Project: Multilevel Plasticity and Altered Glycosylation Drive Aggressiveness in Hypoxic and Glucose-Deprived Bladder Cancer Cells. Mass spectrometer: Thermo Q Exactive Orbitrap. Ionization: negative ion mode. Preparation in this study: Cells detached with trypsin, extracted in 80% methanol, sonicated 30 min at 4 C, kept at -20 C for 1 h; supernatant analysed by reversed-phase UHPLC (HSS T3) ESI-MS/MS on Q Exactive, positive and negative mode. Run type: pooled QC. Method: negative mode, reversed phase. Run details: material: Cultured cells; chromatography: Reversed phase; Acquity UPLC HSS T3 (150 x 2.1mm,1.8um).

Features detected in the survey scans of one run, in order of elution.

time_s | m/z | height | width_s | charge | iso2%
348 | 251.1658 | 2.9e5 | 8 | - | -
348 | 187.8750 | 1.8e5 | 27 | - | -
348 | 290.8943 | 1.3e5 | 260 | - | -
348 | 189.8718 | 1.1e5 | 33 | - | -
348 | 373.0974 | 8.4e4 | 8 | - | -
348 | 163.9508 | 8.1e4 | 178 | - | -
348 | 387.8426 | 7.3e4 | 7 | - | -
348 | 186.8733 | 7.1e4 | 69 | - | -
348 | 121.9058 | 7.0e4 | 36 | - | -
348 | 103.0391 | 6.7e4 | 42 | - | -
350 | 175.9592 | 5.7e5 | 390 | - | -
350 | 273.0665 | 3.2e5 | 8 | - | -
350 | 289.0389 | 3.2e5 | 7 | - | -
350 | 418.9971 | 1.6e5 | 7 | - | -
350 | 214.8910 | 1.2e5 | 78 | - | -
350 | 225.1499 | 9.9e4 | 5 | - | -
350 | 403.0254 | 9.2e4 | 5 | - | -
350 | 241.8769 | 7.8e4 | 8 | - | -
350 | 197.8737 | 7.4e4 | 18 | - | -
350 | 224.8890 | 7.2e4 | 8 | - | -
350 | 362.8750 | 6.6e4 | 13 | - | -
350 | 174.8941 | 6.4e4 | 36 | - | -
350 | 112.9779 | 6.3e4 | 11 | - | -
351 | 172.9576 | 5.3e5 | 459 | - | -
351 | 220.8963 | 3.1e5 | 190 | - | -
351 | 130.9829 | 2.9e5 | 381 | - | -
351 | 174.9415 | 2.6e5 | 13 | - | -
351 | 214.8606 | 2.1e5 | 16 | - | -
351 | 187.8450 | 1.9e5 | 14 | - | -
351 | 176.9613 | 1.9e5 | 18 | - | -
351 | 189.8418 | 1.3e5 | 16 | - | -
351 | 146.9276 | 1.2e5 | 31 | - | -
351 | 190.9120 | 1.1e5 | 16 | - | -
351 | 187.8690 | 8.2e4 | 25 | - | -
352 | 159.8863 | 2.4e5 | 141 | - | -
354 | 181.8998 | 1.3e5 | 382 | - | -
354 | 308.8860 | 7.8e4 | 59 | - | -
355 | 279.1609 | 1.1e5 | 7 | - | -
355 | 438.8577 | 1.1e5 | 124 | - | -
355 | 324.8798 | 7.1e4 | 12 | - | -
356 | 241.1450 | 3.5e5 | 12 | - | -
356 | 283.8760 | 8.1e4 | 178 | - | -
356 | 315.8052 | 7.0e4 | 54 | - | -
356 | 323.8595 | 6.5e4 | 17 | - | -
356 | 211.0978 | 5.1e4 | 8 | - | -
358 | 309.1717 | 1.4e5 | 5 | - | -
358 | 337.8925 | 8.2e4 | 95 | - | -
358 | 180.0663 | 8.0e4 | 8 | - | -
358 | 263.8773 | 6.8e4 | 12 | - | -
358 | 222.8743 | 6.1e4 | 17 | - | -
359 | 313.2142 | 3.4e5 | 5 | - | -
359 | 201.1496 | 1.1e5 | 18 | - | -
359 | 213.1497 | 9.0e4 | 33 | - | -
359 | 177.0918 | 8.9e4 | 5 | - | -
359 | 329.8455 | 8.7e4 | 64 | - | -
359 | 130.9651 | 5.7e4 | 21 | - | -
360 | 311.8592 | 6.4e4 | 41 | - | -
360 | 482.8112 | 5.7e4 | 12 | - | -
360 | 451.8614 | 5.6e4 | 11 | - | -
360 | 356.9249 | 5.3e4 | 11 | - | -
361 | 199.1338 | 1.5e5 | 9 | - | -
361 | 283.1921 | 6.6e4 | 13 | - | -
361 | 522.8093 | 5.4e4 | 13 | - | -
363 | 176.9614 | 1.9e5 | 11 | - | -
363 | 190.9353 | 6.7e4 | 49 | - | -
363 | 362.8750 | 6.0e4 | 24 | - | -
363 | 173.9571 | 5.8e4 | 9 | - | -
364 | 255.1608 | 9.0e4 | 5 | - | -
364 | 464.8230 | 5.3e4 | 16 | - | -
365 | 292.8915 | 1.2e5 | 83 | - | -
365 | 253.1451 | 8.2e4 | 7 | - | -
365 | 324.8799 | 6.7e4 | 29 | - | -
367 | 176.9615 | 2.0e5 | 17 | - | -
367 | 177.9660 | 9.8e4 | 343 | - | -
367 | 251.1659 | 9.0e4 | 12 | - | -
367 | 187.9292 | 6.3e4 | 41 | - | -
367 | 125.8833 | 6.3e4 | 17 | - | -
367 | 193.9593 | 5.3e4 | 13 | - | -
367 | 192.9099 | 4.8e4 | 9 | - | -
368 | 223.1012 | 5.3e5 | 9 | - | -
368 | 239.1293 | 2.5e5 | 7 | - | -
368 | 371.8704 | 6.7e4 | 9 | - | -
368 | 256.8388 | 6.0e4 | 15 | - | -
368 | 164.9339 | 5.8e4 | 13 | - | -
368 | 184.9502 | 5.8e4 | 15 | - | -
369 | 227.2019 | 8.0e4 | 17 | - | -
369 | 164.8739 | 5.9e4 | 22 | - | -
371 | 183.9138 | 1.9e5 | 435 | - | -
372 | 372.9024 | 1.8e5 | 181 | - | -
372 | 249.8698 | 8.4e4 | 179 | - | -
375 | 160.9756 | 4.0e5 | 410 | - | -
375 | 305.9184 | 1.0e5 | 233 | - | -
375 | 267.1610 | 9.8e4 | 22 | - | -
375 | 378.8461 | 8.1e4 | 61 | - | -
375 | 134.9137 | 6.2e4 | 29 | - | -
375 | 311.8766 | 6.1e4 | 11 | - | -
376 | 309.1718 | 1.8e5 | 7 | - | -
376 | 161.8842 | 1.3e5 | 265 | - | -
376 | 159.9815 | 8.2e4 | 113 | - | -
376 | 372.9893 | 6.8e4 | 32 | - | -
377 | 202.0090 | 2.2e5 | 8 | - | -
377 | 289.9385 | 1.0e5 | 258 | - | -
377 | 187.8539 | 9.1e4 | 36 | - | -
377 | 182.0681 | 7.4e4 | 22 | - | -
377 | 75.0076 | 6.8e4 | 37 | - | -
377 | 387.8780 | 6.5e4 | 34 | - | -
377 | 169.9070 | 6.1e4 | 30 | - | -
377 | 154.0365 | 5.9e4 | 11 | - | -
379 | 213.1497 | 7.6e4 | 18 | - | -
379 | 316.8701 | 6.2e4 | 15 | - | -
379 | 128.9961 | 5.9e4 | 12 | - | -
379 | 326.9044 | 5.4e4 | 13 | - | -
380 | 114.9878 | 2.4e5 | 392 | - | -
380 | 336.8807 | 2.1e5 | 70 | - | -
380 | 224.1659 | 1.9e5 | 7 | - | -
380 | 176.9518 | 1.3e5 | 384 | - | -
380 | 154.8977 | 1.2e5 | 205 | - | -
380 | 187.8695 | 1.0e5 | 22 | - | -
380 | 322.9176 | 8.8e4 | 182 | - | -
380 | 310.9318 | 8.2e4 | 59 | - | -
380 | 176.9059 | 7.4e4 | 83 | - | -
380 | 142.8679 | 7.0e4 | 42 | - | -
380 | 353.8956 | 6.0e4 | 24 | - | -
380 | 156.9629 | 5.3e4 | 11 | - | -
380 | 323.8596 | 5.1e4 | 7 | - | -
381 | 512.3007 | 2.4e5 | 7 | - | -
381 | 162.9313 | 2.2e5 | 373 | - | -
381 | 360.8412 | 9.4e4 | 108 | - | -
381 | 194.0821 | 8.8e4 | 14 | - | -
381 | 124.8849 | 8.7e4 | 103 | - | -
381 | 449.8488 | 8.6e4 | 58 | - | -
381 | 305.9105 | 7.6e4 | 33 | - | -
381 | 166.0505 | 7.5e4 | 232 | - | -
381 | 272.9600 | 6.4e4 | 42 | - | -
381 | 242.9158 | 6.3e4 | 13 | - | -
383 | 222.8995 | 8.2e4 | 264 | - | -
383 | 190.9129 | 8.0e4 | 21 | - | -
383 | 146.9280 | 7.6e4 | 29 | - | -
383 | 171.0659 | 6.5e4 | 55 | - | -
383 | 224.8896 | 4.8e4 | 13 | - | -
384 | 237.8867 | 4.7e5 | 210 | - | -
384 | 174.9698 | 2.0e5 | 11 | - | -
384 | 214.8983 | 1.4e5 | 21 | - | -
384 | 165.0404 | 6.6e4 | 28 | - | -
384 | 296.9825 | 6.3e4 | 21 | - | -
384 | 114.0011 | 5.4e4 | 8 | - | -
385 | 315.8344 | 5.3e4 | 9 | - | -
387 | 219.8456 | 1.6e5 | 186 | - | -
387 | 338.8947 | 8.3e4 | 26 | - | -
387 | 278.9083 | 8.2e4 | 38 | - | -
387 | 253.2177 | 8.1e4 | 7 | - | -
387 | 356.9250 | 6.7e4 | 12 | - | -
387 | 306.8601 | 6.6e4 | 9 | - | -
387 | 103.0391 | 6.4e4 | 223 | - | -
387 | 193.8393 | 5.1e4 | 12 | - | -
388 | 206.9218 | 5.3e5 | 388 | - | -
388 | 321.9056 | 4.6e5 | 188 | - | -
388 | 431.1850 | 1.3e5 | 5 | - | -
388 | 174.9481 | 1.2e5 | 42 | - | -
388 | 387.8598 | 1.1e5 | 228 | - | -
388 | 389.8924 | 7.7e4 | 42 | - | -
388 | 195.8740 | 7.1e4 | 86 | - | -
388 | 311.8767 | 6.1e4 | 11 | - | -
388 | 169.8871 | 5.9e4 | 8 | - | -
389 | 211.1341 | 4.0e5 | 8 | - | -
389 | 201.1496 | 1.2e5 | 7 | - | -
389 | 159.0657 | 7.8e4 | 98 | - | -
389 | 296.8840 | 7.6e4 | 51 | - | -
389 | 187.9416 | 5.5e4 | 8 | - | -
391 | 195.1389 | 4.8e5 | 7 | - | -
391 | 192.9587 | 4.0e5 | 317 | - | -
391 | 235.1707 | 2.3e5 | 7 | - | -
391 | 174.9420 | 2.3e5 | 22 | - | -
391 | 214.8606 | 1.6e5 | 25 | - | -
391 | 257.9978 | 1.1e5 | 11 | - | -
391 | 120.8979 | 9.1e4 | 30 | - | -
391 | 318.9073 | 6.4e4 | 5 | - | -
391 | 174.8942 | 5.9e4 | 9 | - | -
392 | 305.9276 | 2.3e5 | 355 | - | -
392 | 136.9317 | 1.5e5 | 360 | - | -
392 | 241.1450 | 1.4e5 | 7 | - | -
392 | 324.8649 | 1.4e5 | 250 | - | -
392 | 144.1104 | 6.6e4 | 124 | - | -
392 | 362.8747 | 6.6e4 | 9 | - | -
392 | 353.8711 | 6.2e4 | 15 | - | -
393 | 179.9025 | 2.9e5 | 438 | - | -
393 | 174.9683 | 2.6e5 | 12 | - | -
393 | 187.8741 | 2.1e5 | 21 | - | -
393 | 214.8979 | 1.8e5 | 19 | - | -
393 | 146.9480 | 9.5e4 | 33 | - | -
393 | 226.9447 | 9.5e4 | 136 | - | -
393 | 190.9434 | 9.3e4 | 34 | - | -
393 | 224.9279 | 5.4e4 | 8 | - | -
394 | 176.9615 | 2.2e5 | 24 | - | -
394 | 227.1655 | 1.4e5 | 20 | - | -
394 | 189.8720 | 1.2e5 | 21 | - | -
394 | 174.9636 | 1.1e5 | 25 | - | -
394 | 187.8697 | 1.0e5 | 17 | - | -
394 | 146.9754 | 8.8e4 | 25 | - | -
394 | 160.8532 | 7.1e4 | 13 | - | -
